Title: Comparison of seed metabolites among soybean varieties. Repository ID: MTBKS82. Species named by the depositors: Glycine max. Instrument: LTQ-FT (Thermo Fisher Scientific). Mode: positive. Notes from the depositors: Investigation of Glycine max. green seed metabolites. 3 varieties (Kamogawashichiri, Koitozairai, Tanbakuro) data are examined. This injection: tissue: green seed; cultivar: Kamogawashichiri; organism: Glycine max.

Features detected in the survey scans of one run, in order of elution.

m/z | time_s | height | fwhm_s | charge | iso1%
1123.782 | 2843 | 1.0e3 | 13 | - | -
117.589 | 2843 | 8.7e2 | 28 | - | -
871.600 | 2849 | 1.9e3 | 68 | - | -
189.015 | 2849 | 9.3e2 | 24 | - | -
304.641 | 2851 | 1.4e3 | 56 | - | -
632.392 | 2851 | 1.3e3 | 37 | - | -
609.229 | 2851 | 9.6e2 | 69 | - | -
376.019 | 2856 | 2.1e3 | 23 | - | -
1139.567 | 2856 | 1.7e3 | 92 | - | -
811.919 | 2856 | 1.6e3 | 72 | - | -
195.641 | 2856 | 1.3e3 | 28 | - | -
391.291 | 2859 | 3.6e3 | 34 | - | -
1118.777 | 2859 | 2.7e3 | 301 | - | -
378.016 | 2859 | 2.3e3 | 50 | - | -
391.300 | 2859 | 1.8e3 | 36 | - | -
740.449 | 2859 | 1.7e3 | 36 | - | -
376.048 | 2859 | 1.6e3 | 369 | - | -
707.478 | 2859 | 1.6e3 | 42 | - | -
999.561 | 2859 | 1.4e3 | 28 | - | -
810.873 | 2859 | 1.1e3 | 42 | - | -
1120.756 | 2859 | 1.1e3 | 56 | - | -
376.053 | 2859 | 9.8e2 | 55 | - | -
195.644 | 2859 | 9.0e2 | 20 | - | -
391.274 | 2862 | 3.8e3 | 39 | - | -
391.296 | 2862 | 2.6e3 | 31 | - | -
376.044 | 2862 | 2.3e3 | 132 | - | -
1123.591 | 2862 | 2.3e3 | 113 | - | -
381.036 | 2862 | 1.9e3 | 56 | - | -
195.640 | 2862 | 1.2e3 | 39 | - | -
1494.521 | 2862 | 1.2e3 | 31 | - | -
1019.750 | 2862 | 1.1e3 | 119 | - | -
1125.713 | 2862 | 1.0e3 | 21 | - | -
741.550 | 2862 | 9.6e2 | 20 | - | -
235.174 | 2864 | 1.9e3 | 111 | - | -
609.306 | 2864 | 1.7e3 | 417 | - | -
810.391 | 2864 | 9.9e2 | 26 | - | -
188.018 | 2864 | 7.7e2 | 34 | - | -
379.038 | 2867 | 4.1e3 | 215 | - | -
391.277 | 2867 | 2.5e3 | 44 | - | -
308.001 | 2867 | 1.4e3 | 127 | - | -
740.562 | 2869 | 2.1e3 | 90 | - | -
391.263 | 2869 | 2.1e3 | 36 | 1 | 39
1132.649 | 2869 | 1.3e3 | 18 | - | -
392.272 | 2869 | 9.5e2 | 23 | - | -
1125.744 | 2869 | 8.8e2 | 64 | - | -
609.266 | 2872 | 1.3e3 | 157 | - | -
740.581 | 2872 | 1.2e3 | 99 | - | -
1081.611 | 2872 | 1.1e3 | 56 | - | -
1120.697 | 2872 | 1.0e3 | 23 | - | -
392.294 | 2872 | 9.5e2 | 18 | - | -
573.487 | 2872 | 8.8e2 | 31 | - | -
1141.744 | 2872 | 8.0e2 | 18 | - | -
698.557 | 2874 | 1.2e3 | 21 | - | -
392.278 | 2874 | 1.1e3 | 55 | - | -
1104.708 | 2877 | 1.2e3 | 108 | - | -
872.554 | 2880 | 1.4e3 | 50 | - | -
551.853 | 2880 | 1.2e3 | 19 | - | -
1134.708 | 2880 | 8.8e2 | 29 | - | -
569.816 | 2888 | 9.2e2 | 21 | - | -
611.287 | 2888 | 7.8e2 | 14 | - | -
724.492 | 2890 | 5.6e3 | 486 | - | -
1124.709 | 2890 | 4.8e3 | 24 | - | -
376.024 | 2890 | 2.2e3 | 619 | - | -
726.508 | 2890 | 2.0e3 | 47 | - | -
377.041 | 2890 | 1.9e3 | 29 | - | -
1132.833 | 2890 | 1.4e3 | 65 | - | -
1101.829 | 2890 | 1.0e3 | 40 | - | -
1124.783 | 2890 | 1.0e3 | 27 | - | -
380.027 | 2890 | 8.5e2 | 19 | - | -
1139.698 | 2893 | 3.1e3 | 157 | 1 | 77
740.544 | 2893 | 2.6e3 | 101 | - | -
378.016 | 2893 | 2.3e3 | 49 | - | -
1123.759 | 2893 | 2.1e3 | 108 | - | -
1139.568 | 2893 | 2.0e3 | 111 | - | -
1133.709 | 2893 | 1.6e3 | 54 | - | -
740.469 | 2893 | 1.6e3 | 154 | - | -
1139.523 | 2893 | 1.4e3 | 24 | - | -
1119.817 | 2893 | 1.2e3 | 62 | - | -
1132.664 | 2893 | 1.1e3 | 57 | 1 | 78
724.530 | 2893 | 8.4e2 | 19 | - | -
724.439 | 2893 | 8.3e2 | 21 | - | -
724.421 | 2893 | 7.8e2 | 104 | - | -
378.021 | 2896 | 2.1e3 | 619 | - | -
376.019 | 2896 | 2.0e3 | 83 | - | -
378.029 | 2896 | 1.7e3 | 254 | - | -
1102.793 | 2896 | 1.4e3 | 24 | - | -
304.640 | 2896 | 1.0e3 | 62 | - | -
716.523 | 2896 | 9.3e2 | 40 | - | -
236.179 | 2896 | 8.0e2 | 40 | - | -
1123.708 | 2898 | 5.7e3 | 63 | - | -
1139.614 | 2898 | 3.9e3 | 252 | 1 | 66
1139.742 | 2898 | 2.9e3 | 291 | 1 | 76
595.472 | 2898 | 1.9e3 | 32 | - | -
1123.785 | 2898 | 1.5e3 | 11 | - | -
871.499 | 2898 | 1.3e3 | 66 | - | -
1141.572 | 2898 | 8.3e2 | 49 | - | -
724.514 | 2898 | 8.3e2 | 96 | - | -
1118.854 | 2901 | 1.6e3 | 24 | - | -
1123.816 | 2901 | 1.6e3 | 38 | - | -
1132.614 | 2901 | 1.3e3 | 27 | - | -
